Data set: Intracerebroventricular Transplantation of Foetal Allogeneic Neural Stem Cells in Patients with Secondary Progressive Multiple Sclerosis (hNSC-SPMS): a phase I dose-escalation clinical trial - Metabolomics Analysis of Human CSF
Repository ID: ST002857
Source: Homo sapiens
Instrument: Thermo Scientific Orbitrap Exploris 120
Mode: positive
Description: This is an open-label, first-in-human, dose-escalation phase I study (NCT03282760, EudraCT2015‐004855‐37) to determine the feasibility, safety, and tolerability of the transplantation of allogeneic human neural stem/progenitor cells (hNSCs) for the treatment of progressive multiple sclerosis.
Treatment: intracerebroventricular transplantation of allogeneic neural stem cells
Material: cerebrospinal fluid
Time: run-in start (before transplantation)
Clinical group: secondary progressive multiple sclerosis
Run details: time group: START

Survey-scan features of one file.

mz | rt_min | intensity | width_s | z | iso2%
595.137 | 3.05 | 1.4e6 | 2 | 1 | 32
657.112 | 3.06 | 8.8e5 | 2 | 1 | 31
649.146 | 3.07 | 1.9e6 | 1 | 1 | 33
619.099 | 3.09 | 8.2e5 | 2 | 1 | 34
799.162 | 3.09 | 8.0e5 | 3 | 1 | 49
499.128 | 3.11 | 1.4e7 | 1 | 1 | 24
494.173 | 3.12 | 5.7e6 | 1 | 1 | 22
445.120 | 3.12 | 3.6e6 | 1 | 1 | 20
85.076 | 3.12 | 1.4e6 | 1 | - | -
477.146 | 3.12 | 1.1e6 | 1 | 1 | 18
83.061 | 3.12 | 8.7e5 | 1 | - | -
124.087 | 3.12 | 8.6e5 | 1 | - | -
455.335 | 3.14 | 9.4e5 | 2 | 1 | 3
521.204 | 3.17 | 9.9e5 | 1 | 1 | 14
430.914 | 3.20 | 1.4e6 | 12 | 1 | -
113.071 | 3.22 | 8.0e5 | 1 | - | -
619.098 | 3.23 | 5.6e6 | 2 | 1 | 38
614.143 | 3.23 | 1.4e6 | 2 | 1 | 30
359.316 | 3.26 | 1.5e6 | 2 | 1 | 2
341.305 | 3.26 | 8.4e5 | 2 | 1 | 2
695.097 | 3.27 | 3.0e6 | 2 | 1 | 44
690.141 | 3.27 | 1.7e6 | 1 | 1 | 40
635.130 | 3.27 | 8.8e5 | 2 | 1 | 33
647.166 | 3.28 | 7.3e6 | 2 | 1 | 40
642.211 | 3.28 | 4.4e6 | 2 | 1 | 37
669.242 | 3.29 | 9.3e5 | 2 | 1 | 38
619.099 | 3.31 | 1.9e6 | 3 | 1 | 30
701.138 | 3.31 | 4.9e6 | 3 | 1 | 32
656.227 | 3.31 | 3.1e6 | 3 | 1 | 36
656.133 | 3.31 | 2.1e6 | 3 | - | -
657.130 | 3.31 | 1.5e6 | 3 | - | -
649.125 | 3.31 | 1.5e6 | 3 | 1 | -
633.150 | 3.32 | 5.4e8 | 2 | 1 | 44
223.064 | 3.32 | 1.8e7 | 2 | 1 | 10
593.158 | 3.32 | 1.8e7 | 2 | 1 | 30
371.101 | 3.32 | 1.5e7 | 2 | 1 | 16
445.120 | 3.32 | 6.9e6 | 2 | 1 | 22
355.070 | 3.32 | 2.9e6 | 2 | - | -
577.127 | 3.32 | 1.2e6 | 2 | 1 | 33
389.112 | 3.32 | 9.9e5 | 2 | 1 | 27
297.083 | 3.32 | 8.8e5 | 2 | - | -
618.128 | 3.32 | 8.2e5 | 2 | 1 | -
224.063 | 3.32 | 2.4e6 | 2 | - | -
628.196 | 3.33 | 1.1e8 | 3 | 1 | 38
611.169 | 3.33 | 3.8e6 | 3 | 1 | 33
241.074 | 3.33 | 1.3e6 | 3 | - | -
655.132 | 3.33 | 4.2e6 | 3 | - | -
248.059 | 3.33 | 9.0e5 | 3 | - | -
356.069 | 3.33 | 8.0e5 | 2 | - | -
780.191 | 3.36 | 8.5e5 | 1 | 1 | 56
785.147 | 3.37 | 4.5e6 | 2 | 1 | 48
223.064 | 3.37 | 9.9e5 | 1 | - | -
359.316 | 3.38 | 1.3e6 | 2 | 1 | -
381.298 | 3.39 | 1.4e6 | 2 | 1 | 2
783.167 | 3.41 | 8.7e6 | 2 | 1 | 57
778.212 | 3.41 | 2.3e6 | 2 | 1 | 55
707.169 | 3.44 | 1.4e6 | 3 | 1 | 38
675.424 | 3.47 | 1.3e6 | 3 | 1 | 10
762.181 | 3.49 | 1.0e6 | 3 | 1 | 48
784.168 | 3.50 | 2.5e6 | 2 | 1 | -
778.212 | 3.50 | 8.2e5 | 2 | - | -
912.198 | 3.50 | 1.0e6 | 3 | 1 | 67
917.153 | 3.51 | 1.1e6 | 3 | 1 | 71
857.186 | 3.54 | 4.9e6 | 5 | 1 | 66
852.231 | 3.54 | 1.5e6 | 6 | 1 | 62
785.147 | 3.56 | 1.1e6 | 2 | 1 | 47
723.165 | 3.61 | 1.5e6 | 2 | 1 | 46
90.977 | 3.63 | 2.3e6 | 19 | - | -
721.185 | 3.64 | 3.1e6 | 4 | 1 | 42
158.964 | 3.64 | 1.3e6 | 22 | - | -
716.230 | 3.64 | 1.1e6 | 4 | 1 | 43
709.149 | 3.65 | 1.3e6 | 2 | 1 | 39
362.926 | 3.66 | 1.5e6 | 22 | - | -
146.980 | 3.67 | 1.2e6 | 21 | - | -
785.147 | 3.70 | 3.4e6 | 2 | 1 | 50
81.045 | 3.72 | 3.2e6 | 1 | - | -
113.071 | 3.72 | 1.0e6 | 1 | - | -
573.147 | 3.73 | 1.1e7 | 2 | 1 | 28
568.192 | 3.73 | 4.1e6 | 2 | 1 | 23
782.189 | 3.74 | 1.4e8 | 4 | - | -
741.196 | 3.74 | 1.0e7 | 3 | 1 | 53
519.139 | 3.74 | 3.2e6 | 3 | 1 | 23
802.248 | 3.74 | 2.4e6 | 2 | 1 | 42
787.183 | 3.74 | 2.3e6 | 4 | - | -
223.064 | 3.74 | 9.8e5 | 3 | - | -
355.070 | 3.74 | 8.3e5 | 5 | - | -
776.233 | 3.74 | 5.5e7 | 4 | 1 | 57
785.184 | 3.74 | 2.3e7 | 4 | - | -
87.092 | 3.74 | 1.3e6 | 2 | - | -
781.188 | 3.76 | 1.9e8 | 4 | - | -
783.187 | 3.76 | 1.2e8 | 4 | 1 | -
786.183 | 3.76 | 7.9e6 | 4 | - | -
803.170 | 3.76 | 5.3e6 | 4 | 1 | 54
709.149 | 3.76 | 4.1e6 | 2 | 1 | 39
81.045 | 3.76 | 3.4e6 | 1 | - | -
113.071 | 3.76 | 9.4e5 | 2 | - | -
124.087 | 3.76 | 8.7e5 | 1 | - | -
849.176 | 3.76 | 8.7e5 | 4 | 1 | 55
74.096 | 3.77 | 1.2e6 | 3 | - | -
804.265 | 3.77 | 2.8e6 | 3 | 1 | 58
